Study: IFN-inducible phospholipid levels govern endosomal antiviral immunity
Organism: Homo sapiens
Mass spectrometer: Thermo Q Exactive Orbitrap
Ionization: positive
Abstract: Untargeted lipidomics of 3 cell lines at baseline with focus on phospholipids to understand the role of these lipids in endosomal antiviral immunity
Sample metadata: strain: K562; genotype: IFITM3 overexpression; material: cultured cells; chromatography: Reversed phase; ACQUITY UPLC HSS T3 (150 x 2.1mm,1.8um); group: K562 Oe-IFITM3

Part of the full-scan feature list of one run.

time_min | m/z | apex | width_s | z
10.07 | 556.4941 | 2.8e4 | 6 | -
10.07 | 755.6142 | 2.6e4 | 7 | -
10.07 | 169.1624 | 2.2e4 | 80 | -
10.07 | 180.0454 | 1.9e4 | 126 | -
10.07 | 749.5883 | 1.5e4 | 8 | -
10.07 | 177.9782 | 1.1e4 | 21 | -
10.07 | 286.2378 | 8.7e3 | 7 | -
10.09 | 155.1478 | 5.5e4 | 62 | -
10.09 | 424.3631 | 1.1e4 | 7 | -
10.09 | 272.2584 | 1.0e4 | 5 | -
10.10 | 183.1762 | 1.3e4 | 160 | -
10.10 | 216.9815 | 9.2e3 | 9 | -
10.12 | 127.1255 | 4.0e4 | 19 | -
10.12 | 719.5773 | 1.9e4 | 11 | -
10.12 | 183.1790 | 1.3e4 | 44 | -
10.12 | 578.9032 | 1.3e4 | 9 | -
10.12 | 644.9322 | 9.8e3 | 5 | -
10.13 | 812.6159 | 6.3e4 | 13 | 1
10.13 | 222.0147 | 1.1e4 | 5 | -
10.13 | 183.0101 | 1.1e4 | 21 | -
10.13 | 227.2008 | 1.0e4 | 9 | -
10.15 | 497.4565 | 2.3e4 | 9 | -
10.15 | 549.4493 | 1.7e4 | 7 | -
10.15 | 797.5844 | 1.6e4 | 17 | -
10.15 | 509.4567 | 1.6e4 | 7 | -
10.15 | 544.4933 | 1.4e4 | 6 | -
10.15 | 200.2010 | 1.3e4 | 12 | -
10.15 | 604.5302 | 1.2e4 | 11 | -
10.15 | 660.5925 | 1.2e4 | 11 | -
10.15 | 575.4799 | 1.1e4 | 7 | -
10.15 | 133.1445 | 1.0e4 | 11 | -
10.15 | 813.6812 | 1.0e4 | 7 | -
10.15 | 360.3235 | 9.8e3 | 5 | -
10.16 | 219.0050 | 9.8e4 | 162 | -
10.16 | 728.6038 | 6.0e4 | 17 | 1
10.16 | 517.4254 | 5.7e4 | 12 | 1
10.16 | 540.5355 | 5.2e4 | 4 | -
10.16 | 732.5534 | 4.0e4 | 7 | -
10.16 | 733.5586 | 3.4e4 | 12 | -
10.16 | 179.0479 | 3.0e4 | 154 | -
10.16 | 582.5097 | 2.7e4 | 6 | -
10.16 | 277.9220 | 1.8e4 | 107 | -
10.16 | 587.4648 | 1.8e4 | 5 | -
10.16 | 767.5743 | 1.5e4 | 7 | -
10.16 | 250.9032 | 1.2e4 | 16 | -
10.16 | 740.5564 | 1.0e4 | 7 | -
10.18 | 202.9694 | 8.1e4 | 98 | 1
10.18 | 300.9464 | 8.1e4 | 182 | -
10.18 | 136.9403 | 6.0e4 | 151 | -
10.18 | 218.9434 | 5.9e4 | 108 | -
10.18 | 720.5890 | 4.6e4 | 9 | 1
10.18 | 201.9757 | 4.1e4 | 149 | -
10.18 | 770.5675 | 3.9e4 | 7 | 1
10.18 | 260.9279 | 2.6e4 | 135 | -
10.18 | 286.9309 | 2.3e4 | 169 | -
10.18 | 276.9020 | 2.0e4 | 145 | -
10.18 | 800.6169 | 1.9e4 | 7 | -
10.18 | 235.2503 | 1.9e4 | 31 | -
10.18 | 777.5622 | 1.7e4 | 4 | -
10.18 | 302.9049 | 1.1e4 | 21 | -
10.19 | 141.1341 | 3.4e4 | 37 | -
10.19 | 613.5154 | 2.2e4 | 5 | -
10.19 | 231.0753 | 1.1e4 | 10 | -
10.19 | 211.0125 | 1.1e4 | 11 | -
10.21 | 572.4887 | 8.6e4 | 7 | 1
10.21 | 724.5252 | 4.9e4 | 5 | 1
10.21 | 519.4387 | 1.8e4 | 6 | -
10.21 | 577.4438 | 1.6e4 | 4 | -
10.21 | 218.0456 | 1.1e4 | 11 | -
10.21 | 222.0650 | 9.8e3 | 8 | -
10.22 | 768.5868 | 5.1e4 | 9 | 1
10.22 | 292.8760 | 1.8e4 | 148 | -
10.22 | 640.5878 | 1.6e4 | 4 | -
10.22 | 795.6077 | 1.5e4 | 5 | -
10.22 | 548.9141 | 1.3e4 | 37 | -
10.22 | 162.1279 | 1.2e4 | 16 | -
10.22 | 231.0389 | 1.2e4 | 17 | -
10.22 | 154.1231 | 1.0e4 | 7 | -
10.22 | 225.1487 | 9.5e3 | 7 | -
10.24 | 770.6045 | 3.9e4 | 11 | 1
10.24 | 132.1330 | 2.2e4 | 14 | -
10.24 | 235.9870 | 2.0e4 | 135 | -
10.24 | 183.1760 | 1.5e4 | 182 | -
10.24 | 213.9662 | 1.1e4 | 7 | -
10.25 | 742.6194 | 7.3e4 | 6 | 1
10.25 | 774.5416 | 4.3e4 | 5 | 1
10.25 | 618.5456 | 2.7e4 | 16 | -
10.25 | 634.5404 | 1.5e4 | 4 | -
10.25 | 775.6396 | 1.5e4 | 107 | -
10.25 | 263.0666 | 1.3e4 | 97 | -
10.25 | 202.9943 | 1.3e4 | 13 | -
10.25 | 141.1027 | 1.2e4 | 5 | -
10.25 | 534.4518 | 1.1e4 | 8 | -
10.25 | 732.5890 | 1.1e4 | 4 | -
10.27 | 223.0057 | 4.2e4 | 109 | -
10.27 | 800.5564 | 3.8e4 | 6 | -
10.27 | 784.5820 | 2.6e4 | 11 | 1
10.27 | 796.6192 | 2.5e4 | 16 | 1
10.27 | 822.6360 | 1.4e4 | 6 | -
10.27 | 578.9034 | 1.2e4 | 10 | -
10.28 | 589.4950 | 2.6e4 | 7 | -
10.28 | 184.0735 | 1.5e4 | 7 | -
10.28 | 296.0678 | 1.3e4 | 8 | -
10.28 | 172.9758 | 9.4e3 | 7 | -
10.30 | 632.5611 | 2.7e4 | 12 | 1
10.30 | 663.5151 | 2.1e4 | 11 | -
10.30 | 553.4231 | 1.6e4 | 5 | -
10.30 | 619.5491 | 1.2e4 | 4 | -
10.30 | 141.1480 | 1.2e4 | 8 | -
10.31 | 772.6209 | 8.5e4 | 12 | 1
10.31 | 369.4287 | 4.9e4 | 63 | -
10.31 | 658.5614 | 3.8e4 | 10 | 1
10.31 | 895.5761 | 3.7e4 | 9 | 1
10.31 | 785.6520 | 2.7e4 | 7 | 1
10.31 | 158.0117 | 2.1e4 | 56 | -
10.31 | 285.2425 | 1.9e4 | 33 | -
10.31 | 222.0399 | 1.7e4 | 126 | -
10.31 | 605.5486 | 1.6e4 | 7 | -
10.31 | 183.1941 | 1.5e4 | 8 | -
10.31 | 238.0105 | 1.1e4 | 23 | -
10.31 | 836.6147 | 1.1e4 | 5 | -
10.33 | 558.5094 | 6.8e4 | 5 | 1
10.33 | 756.6351 | 6.6e4 | 7 | 1
10.33 | 523.4722 | 5.8e4 | 5 | 1
10.33 | 563.4647 | 5.1e4 | 5 | 1
10.33 | 816.6462 | 4.0e4 | 9 | 1
10.33 | 811.6678 | 3.6e4 | 7 | 1
10.33 | 772.5844 | 2.5e4 | 7 | -
10.33 | 228.0217 | 2.5e4 | 119 | -
10.33 | 278.2887 | 1.4e4 | 46 | -
10.33 | 197.1939 | 1.3e4 | 18 | -
10.33 | 198.1984 | 1.3e4 | 72 | -
10.33 | 731.5779 | 1.2e4 | 7 | -
10.34 | 814.6314 | 6.0e4 | 9 | 1
10.34 | 155.1338 | 1.6e4 | 5 | -
10.34 | 511.4721 | 1.4e4 | 7 | -
10.34 | 134.1448 | 1.1e4 | 9 | -
10.34 | 528.4995 | 1.1e4 | 5 | -
10.36 | 204.9952 | 7.5e4 | 137 | -
10.36 | 754.5725 | 5.7e4 | 12 | 1
10.36 | 566.5508 | 3.3e4 | 3 | -
10.36 | 716.5587 | 3.0e4 | 8 | -
10.36 | 480.9266 | 2.6e4 | 197 | -
10.36 | 243.0569 | 1.0e4 | 7 | -
10.36 | 610.1842 | 6.6e4 | 5 | 1
10.36 | 141.1329 | 4.6e4 | 112 | -
10.36 | 246.0325 | 1.4e4 | 56 | -
10.36 | 165.9655 | 1.3e4 | 82 | -
10.36 | 236.0122 | 1.3e4 | 42 | -
10.36 | 192.0071 | 1.2e4 | 123 | -
10.36 | 288.2536 | 1.0e4 | 14 | -
10.39 | 584.5251 | 7.6e4 | 7 | 1
10.39 | 238.0611 | 3.6e4 | 153 | -
10.39 | 255.2320 | 2.2e4 | 531 | -
10.39 | 647.4999 | 2.1e4 | 6 | -
10.39 | 398.9234 | 1.9e4 | 120 | -
10.39 | 716.4258 | 1.9e4 | 53 | -
10.39 | 760.6205 | 1.7e4 | 11 | -
10.39 | 758.6051 | 1.6e4 | 9 | -
10.39 | 235.2283 | 1.5e4 | 18 | -
10.39 | 266.1730 | 1.4e4 | 165 | -
10.39 | 665.5752 | 1.3e4 | 7 | -
10.39 | 490.4257 | 6.1e4 | 4 | -
10.39 | 610.5768 | 4.5e4 | 14 | 1
10.39 | 589.4801 | 3.8e4 | 7 | -
10.39 | 549.4878 | 3.5e4 | 7 | -
10.39 | 473.3990 | 3.5e4 | 4 | -
10.39 | 656.4592 | 3.3e4 | 66 | 1
10.39 | 242.0365 | 2.8e4 | 102 | -
10.39 | 611.4282 | 2.4e4 | 6 | -
10.39 | 545.4567 | 2.1e4 | 12 | -
10.39 | 155.1005 | 2.1e4 | 67 | -
10.39 | 190.0122 | 1.9e4 | 105 | -
10.39 | 776.6133 | 1.6e4 | 7 | -
10.39 | 236.0425 | 1.4e4 | 14 | -
10.39 | 972.7306 | 1.4e4 | 4 | -
10.39 | 218.0454 | 1.1e4 | 5 | -
10.42 | 206.9921 | 4.3e4 | 133 | -
10.42 | 248.0654 | 2.7e4 | 86 | -
10.42 | 227.2064 | 1.3e4 | 9 | -
10.42 | 175.9548 | 1.1e4 | 27 | -
10.42 | 610.5405 | 5.8e4 | 7 | 1
10.42 | 637.5960 | 3.0e4 | 14 | -
10.42 | 183.1939 | 1.3e4 | 4 | -
10.45 | 615.4958 | 2.3e4 | 7 | -
10.45 | 799.6695 | 2.2e4 | 9 | -
10.45 | 575.5025 | 1.7e4 | 4 | -
10.45 | 339.2896 | 1.5e4 | 6 | -
10.45 | 299.2583 | 1.5e4 | 102 | -
10.45 | 590.5484 | 5.3e4 | 4 | -
10.45 | 572.5250 | 4.7e4 | 7 | 1
10.45 | 626.6197 | 4.7e4 | 4 | -
10.45 | 537.4876 | 4.7e4 | 7 | 1
10.45 | 512.5039 | 3.9e4 | 4 | -
10.45 | 636.5563 | 3.6e4 | 6 | -
10.45 | 577.4803 | 3.5e4 | 7 | -
10.45 | 780.5933 | 2.8e4 | 6 | -
10.45 | 255.0179 | 2.2e4 | 147 | -
10.47 | 636.5926 | 7.0e4 | 14 | -
10.47 | 127.1273 | 3.3e4 | 49 | -
